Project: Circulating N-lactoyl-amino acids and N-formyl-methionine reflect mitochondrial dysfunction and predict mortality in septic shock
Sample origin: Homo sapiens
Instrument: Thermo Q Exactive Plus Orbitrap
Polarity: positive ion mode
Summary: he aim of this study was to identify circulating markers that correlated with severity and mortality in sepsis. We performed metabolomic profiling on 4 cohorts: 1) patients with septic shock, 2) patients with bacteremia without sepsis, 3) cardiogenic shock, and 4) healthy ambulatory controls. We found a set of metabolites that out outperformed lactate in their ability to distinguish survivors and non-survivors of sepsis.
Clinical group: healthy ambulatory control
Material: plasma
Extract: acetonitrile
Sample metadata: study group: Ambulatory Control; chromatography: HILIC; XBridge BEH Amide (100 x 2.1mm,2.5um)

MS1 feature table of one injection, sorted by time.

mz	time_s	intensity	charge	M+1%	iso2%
199.169	86	9.5e5	-	-	-
149.023	87	9.8e5	-	-	-
185.115	87	8.8e5	-	-	-
412.052	87	7.0e5	-	-	-
279.159	87	5.2e5	-	-	-
118.086	87	5.1e5	-	-	-
142.123	87	4.3e5	-	-	-
299.258	87	4.2e5	-	-	-
285.124	87	3.5e5	-	-	-
130.086	87	3.3e5	-	-	-
271.227	87	3.0e5	-	-	-
284.116	87	2.2e5	-	-	-
130.159	87	1.7e5	-	-	-
253.216	87	1.6e5	-	-	-
149.060	87	1.5e5	-	-	-
854.569	88	1.2e6	1	49	-
172.133	88	1.0e6	-	-	-
856.583	88	6.7e5	-	-	-
581.239	88	6.3e5	-	-	-
330.264	88	5.9e5	-	-	-
227.164	88	5.0e5	-	-	-
309.227	88	4.9e5	-	-	-
858.600	88	4.5e5	-	-	-
283.108	88	3.6e5	-	-	-
295.227	88	3.4e5	-	-	-
358.295	88	2.5e5	-	-	-
209.154	88	2.1e5	-	-	-
89.727	88	1.8e5	-	-	-
128.107	88	1.5e5	-	-	-
191.164	88	1.1e5	-	-	-
86.949	89	1.2e6	-	-	-
88.288	89	8.2e5	-	-	-
89.616	89	8.2e5	-	-	-
363.216	89	6.9e5	-	-	-
850.669	89	6.5e5	1	40	-
251.185	89	6.0e5	-	-	-
848.652	89	5.8e5	1	68	-
764.558	89	5.6e5	1	63	-
860.617	89	5.5e5	-	-	-
846.637	89	5.4e5	1	54	-
92.508	89	4.8e5	-	-	-
85.173	89	4.4e5	-	-	-
88.399	89	4.1e5	-	-	-
776.560	89	3.9e5	1	39	-
876.683	89	3.6e5	1	54	-
325.249	89	3.6e5	-	-	-
781.590	89	3.4e5	-	-	-
874.667	89	3.4e5	1	57	-
840.623	89	3.4e5	1	56	-
774.543	89	3.3e5	-	-	-
778.574	89	1.9e5	-	-	-
85.285	89	1.8e5	-	-	-
174.149	90	5.3e5	-	-	-
84.507	90	4.8e5	-	-	-
748.526	90	4.3e5	1	52	-
85.397	90	4.0e5	-	-	-
195.639	90	3.0e5	-	-	-
90.288	90	2.9e5	-	-	-
92.955	90	2.0e5	-	-	-
195.890	90	1.6e5	-	-	-
201.639	90	1.3e5	-	-	-
792.553	91	1.2e6	1	46	-
750.544	91	8.4e5	1	52	-
752.558	91	7.1e5	1	39	29
878.699	91	3.0e5	-	-	-
740.559	91	2.6e5	1	58	-
202.647	91	1.2e5	-	-	-
766.537	93	9.2e5	1	47	-
764.523	93	8.8e5	1	56	-
84.060	93	7.5e5	-	-	-
724.526	93	5.7e5	1	38	-
716.559	93	4.2e5	1	45	-
752.523	93	3.4e5	-	-	-
84.171	93	3.2e5	-	-	-
87.621	93	2.9e5	-	-	-
90.289	93	2.8e5	-	-	-
726.542	93	2.2e5	-	-	-
82.506	93	1.8e5	-	-	-
71.072	93	1.6e5	-	-	-
82.730	93	1.4e5	-	-	-
848.613	93	1.4e5	-	-	-
90.400	93	1.3e5	-	-	-
790.539	93	1.2e5	-	-	-
85.393	93	9.9e4	-	-	-
740.523	94	8.1e5	1	32	-
98.984	94	5.8e5	-	-	-
189.639	94	3.9e5	-	-	-
728.522	94	2.9e5	-	-	-
81.169	94	2.3e5	-	-	-
85.841	94	2.1e5	-	-	-
444.042	94	1.9e5	-	-	-
624.447	94	1.6e5	-	-	-
140.011	94	1.4e5	-	-	-
704.523	95	8.7e5	1	52	-
718.574	95	7.1e5	1	57	-
84.394	95	6.6e5	-	-	-
716.523	95	6.3e5	1	28	-
81.393	95	5.9e5	-	-	-
130.065	95	5.5e5	-	-	-
720.553	95	5.4e5	-	-	-
718.537	95	4.7e5	1	52	-
84.731	95	4.4e5	-	-	-
156.102	95	3.7e5	-	-	-
431.315	95	3.1e5	-	-	-
137.071	95	2.8e5	-	-	-
720.588	95	2.8e5	1	56	-
87.734	95	1.7e5	-	-	-
82.950	95	1.2e5	-	-	-
125.000	96	6.7e5	-	-	-
678.506	96	6.5e5	-	-	-
298.347	96	5.2e5	-	-	-
184.068	96	3.9e5	-	-	-
87.622	96	3.0e5	-	-	-
777.583	96	2.8e5	-	-	-
197.128	96	2.5e5	-	-	-
582.245	96	1.7e5	-	-	-
796.525	96	1.4e5	-	-	-
439.099	97	1.2e6	-	-	-
786.659	97	8.2e5	-	-	-
422.326	97	7.9e5	1	38	-
677.550	97	6.7e5	-	-	-
627.534	97	6.3e5	-	-	-
190.144	97	3.9e5	-	-	-
799.668	97	3.7e5	1	50	-
687.544	97	2.7e5	-	-	-
887.565	97	2.5e5	-	-	-
291.195	97	2.1e5	-	-	-
85.028	97	2.1e5	-	-	-
143.107	97	1.9e5	-	-	-
494.361	97	1.7e5	-	-	-
300.134	97	1.1e5	-	-	-
550.387	98	1.1e6	1	26	-
394.295	98	1.0e6	1	17	-
506.360	98	6.3e5	-	-	-
572.371	98	6.1e5	-	-	-
816.621	98	4.9e5	1	49	-
552.403	98	4.9e5	-	-	-
100.076	98	4.7e5	-	-	-
592.470	98	4.6e5	-	-	-
86.096	98	4.3e5	-	-	-
564.438	98	3.0e5	-	-	-
243.102	98	2.3e5	-	-	-
818.638	98	2.0e5	1	60	-
844.653	98	2.0e5	1	70	-
152.128	98	1.9e5	-	-	-
590.453	98	1.8e5	-	-	-
842.636	98	1.6e5	-	-	-
104.106	98	1.4e5	-	-	-
583.254	99	8.0e5	1	37	-
299.139	99	8.0e5	1	19	-
538.386	99	3.5e5	-	-	-
210.022	99	3.4e5	-	-	-
466.329	99	2.5e5	-	-	-
330.246	99	2.5e5	-	-	-
285.123	99	1.5e5	-	-	-
868.653	99	1.3e5	-	-	-
105.037	99	1.1e5	-	-	-
548.372	101	9.2e5	1	28	-
358.295	101	8.7e5	1	18	-
582.423	101	6.1e5	-	-	-
566.321	101	3.8e5	-	-	-
536.371	101	3.7e5	-	-	-
562.327	101	1.6e5	-	-	-
242.154	102	7.5e5	-	-	-
478.329	102	6.2e5	-	-	-
580.410	102	4.2e5	1	40	-
442.353	102	3.2e5	-	-	-
438.298	102	2.9e5	-	-	-
560.311	102	2.6e5	-	-	-
602.392	102	2.3e5	-	-	-
183.080	102	2.2e5	-	-	-
166.062	102	9.4e4	-	-	-
221.092	102	9.3e4	-	-	-
508.340	103	1.1e6	1	26	-
366.264	103	9.2e5	1	20	-
528.310	103	7.3e5	-	-	-
302.215	103	6.4e5	-	-	-
578.392	103	5.1e5	1	35	-
124.083	103	4.4e5	-	-	-
72.081	103	3.1e5	-	-	-
558.295	103	1.9e5	-	-	-
130.083	103	1.4e5	-	-	-
124.334	103	1.4e5	-	-	-
354.264	103	7.7e4	-	-	-
504.308	104	3.5e5	1	31	-
416.316	104	1.8e5	-	-	-
504.344	104	1.3e5	-	-	-
506.325	104	1.2e5	-	-	-
440.338	104	1.2e5	-	-	-
71.072	104	8.5e4	-	-	-
135.080	104	7.2e4	-	-	-
228.232	104	6.7e4	-	-	-
500.277	105	4.2e5	1	37	-
313.143	105	3.1e5	-	-	-
416.337	105	1.3e5	-	-	-
516.306	105	1.2e5	-	-	-
468.343	105	7.6e4	-	-	-
340.248	107	5.1e5	1	26	-
84.284	107	3.9e5	-	-	-
330.264	107	3.7e5	-	-	-
158.118	107	3.0e5	-	-	-
414.321	107	2.6e5	-	-	-
132.102	107	1.8e5	-	-	-
492.308	107	9.9e4	-	-	-
127.112	107	7.9e4	-	-	-
846.667	107	6.7e4	-	-	-
807.634	107	5.0e4	-	-	-
427.361	108	7.3e5	-	-	-
175.087	108	5.9e5	-	-	-
78.173	108	2.3e5	-	-	-
476.277	108	2.0e5	-	-	-
490.291	108	1.3e5	-	-	-
815.691	108	1.2e5	-	-	-
842.637	108	1.1e5	-	-	-
817.624	108	1.0e5	-	-	-
112.076	108	1.0e5	-	-	-
887.564	108	1.0e5	-	-	-
365.232	108	1.0e5	-	-	-
717.589	108	1.0e5	-	-	-
78.285	108	9.0e4	-	-	-
97.040	108	7.5e4	-	-	-
819.641	108	6.8e4	-	-	-
146.060	108	6.0e4	-	-	-
184.060	108	5.2e4	-	-	-
141.102	108	4.5e4	-	-	-
400.342	109	1.2e6	1	28	-
424.342	109	1.1e6	1	31	-
144.102	109	5.9e5	1	9	-
249.097	109	5.8e5	-	-	-
673.527	109	4.8e5	-	-	-
689.559	109	4.5e5	1	50	-
904.590	109	4.3e5	-	-	-
627.534	109	2.6e5	1	49	-
137.071	109	2.5e5	-	-	-
422.326	109	2.0e5	-	-	-
157.050	109	1.6e5	-	-	-
266.124	109	1.3e5	-	-	-
213.091	109	1.2e5	-	-	-
130.086	109	1.1e5	-	-	-
706.585	109	1.1e5	-	-	-
725.557	109	1.1e5	-	-	-
203.055	109	9.6e4	-	-	-
205.086	109	7.9e4	-	-	-
203.091	109	7.6e4	-	-	-
243.134	109	4.9e4	-	-	-
396.311	110	6.0e5	-	-	-
72.081	110	3.8e5	-	-	-
210.022	110	2.4e5	-	-	-
90.091	110	2.4e5	-	-	-
136.022	110	2.3e5	-	-	-
126.091	110	2.1e5	-	-	-
647.512	110	2.0e5	1	32	-
540.365	110	1.9e5	1	38	-
452.277	110	9.4e4	-	-	-
102.055	110	9.1e4	-	-	-
109.101	110	9.0e4	-	-	-
517.331	110	8.5e4	-	-	-
906.599	110	8.1e4	-	-	-
262.144	110	7.7e4	-	-	-
500.304	110	7.6e4	-	-	-
157.076	110	7.6e4	-	-	-
386.326	110	7.2e4	-	-	-
175.034	110	7.0e4	-	-	-
372.311	111	9.3e5	1	22	-
218.092	111	5.8e5	1	12	-
86.060	111	4.3e5	-	-	-
394.295	111	2.7e5	1	27	-
123.055	111	2.6e5	-	-	-
412.306	111	1.7e5	-	-	-
271.079	111	1.4e5	-	-	-
145.076	111	1.3e5	-	-	-
337.142	111	1.1e5	-	-	-
331.248	111	1.1e5	-	-	-
330.246	111	1.1e5	-	-	-
417.148	111	1.0e5	-	-	-
214.141	111	9.8e4	-	-	-
384.310	111	9.7e4	-	-	-
284.116	111	8.9e4	-	-	-
174.149	111	8.6e4	-	-	-
645.495	111	8.3e4	-	-	-
169.097	111	8.2e4	-	-	-
619.482	111	7.9e4	-	-	-
208.133	111	7.6e4	-	-	-
295.227	111	6.1e4	-	-	-
101.072	111	5.8e4	-	-	-
382.072	111	5.4e4	-	-	-
199.001	113	2.4e5	-	-	-
392.278	113	1.3e5	-	-	-
294.154	113	7.2e4	-	-	-
304.264	113	4.6e4	-	-	-
260.201	114	9.3e5	1	15	-
181.072	114	6.6e5	-	-	-
358.295	114	2.9e5	1	24	-
345.127	114	2.7e5	1	32	-
279.209	114	2.5e5	-	-	-
121.065	114	2.5e5	-	-	-
190.090	114	1.4e5	-	-	-
178.032	114	1.1e5	-	-	-
173.071	114	1.1e5	-	-	-
89.059	114	1.0e5	-	-	-
215.143	114	9.6e4	-	-	-
874.784	114	9.2e4	1	57	-
590.322	114	9.2e4	-	-	-
552.402	114	8.6e4	-	-	-
78.173	114	8.6e4	-	-	-
176.090	114	8.6e4	-	-	-
115.050	114	7.3e4	-	-	-
723.541	114	7.0e4	-	-	-
507.364	114	5.8e4	-	-	-
564.438	114	5.0e4	-	-	-
434.285	115	2.0e5	-	-	-
243.102	115	1.3e5	-	-	-
572.371	115	1.3e5	-	-	-
328.205	115	1.2e5	-	-	-
328.233	115	1.0e5	-	-	-
161.018	115	9.9e4	-	-	-
200.997	115	9.3e4	-	-	-
158.060	115	8.9e4	-	-	-
154.086	115	7.4e4	-	-	-
261.131	115	7.3e4	-	-	-
119.086	115	6.3e4	-	-	-
401.200	115	6.1e4	-	-	-
872.770	115	5.7e4	-	-	-
118.065	115	5.6e4	-	-	-
876.799	115	5.1e4	-	-	-
123.055	116	1.2e6	1	8	-
172.097	116	9.7e4	-	-	-
284.207	116	8.0e4	-	-	-
314.147	116	7.4e4	-	-	-
155.107	116	5.9e4	-	-	-
206.067	116	4.9e4	-	-	-
256.175	117	8.2e5	1	11	-
371.227	117	3.0e5	-	-	-
582.245	117	1.4e5	-	-	-
133.086	117	1.3e5	-	-	-
240.181	117	8.5e4	-	-	-
177.112	117	8.4e4	-	-	-
459.280	117	7.7e4	-	-	-
381.124	117	7.0e4	-	-	-
182.075	117	6.0e4	-	-	-
278.367	117	5.3e4	-	-	-
178.089	117	4.8e4	-	-	-
327.210	117	4.7e4	-	-	-
329.005	117	4.5e4	-	-	-
566.322	119	3.7e5	1	31	-
174.112	119	3.1e5	-	-	-
562.327	119	2.0e5	-	-	-
142.086	119	1.7e5	-	-	-
409.183	119	1.3e5	-	-	-
244.191	119	1.2e5	-	-	-
349.183	119	1.2e5	-	-	-
227.175	119	9.5e4	-	-	-
583.427	119	9.0e4	-	-	-
165.066	119	8.5e4	-	-	-
532.338	119	7.7e4	-	-	-
582.296	119	7.4e4	-	-	-
372.259	119	6.1e4	-	-	-
147.055	119	5.8e4	-	-	-
214.090	119	5.6e4	-	-	-
585.288	119	5.5e4	-	-	-
277.105	119	5.4e4	-	-	-
327.201	120	7.0e5	-	-	-
89.060	120	1.3e5	-	-	-
212.149	120	1.3e5	-	-	-
453.209	120	1.1e5	-	-	-
365.157	120	9.6e4	-	-	-
305.157	120	9.6e4	-	-	-
217.104	120	8.7e4	-	-	-
169.122	120	8.5e4	-	-	-
502.329	120	7.7e4	-	-	-
321.131	120	7.4e4	-	-	-
561.315	120	5.4e4	-	-	-
118.086	121	9.6e5	1	6	-
226.180	121	1.1e5	-	-	-
415.254	121	1.1e5	-	-	-
408.180	121	5.0e4	-	-	-
388.228	121	4.9e4	-	-	-
151.097	122	4.2e5	-	-	-
217.097	122	1.5e5	-	-	-
349.224	122	8.7e4	-	-	-
358.239	123	1.0e5	-	-	-
393.209	123	9.9e4	-	-	-
481.262	123	7.1e4	-	-	-
79.021	123	6.6e4	-	-	-
504.338	123	6.5e4	-	-	-
82.052	123	4.5e4	-	-	-
904.591	125	2.9e5	1	53	19
125.107	125	8.3e4	-	-	-
148.039	125	6.5e4	-	-	-
207.110	125	5.9e4	-	-	-
335.222	126	4.9e5	2	46	-
478.312	126	2.3e5	-	-	-
86.096	126	2.2e5	-	-	-
168.123	126	1.1e5	-	-	-
239.077	126	1.0e5	-	-	-
437.235	126	9.7e4	-	-	-
887.563	126	8.8e4	-	-	-
243.182	126	7.5e4	-	-	-
619.482	126	6.8e4	-	-	-
330.137	126	6.7e4	-	-	-
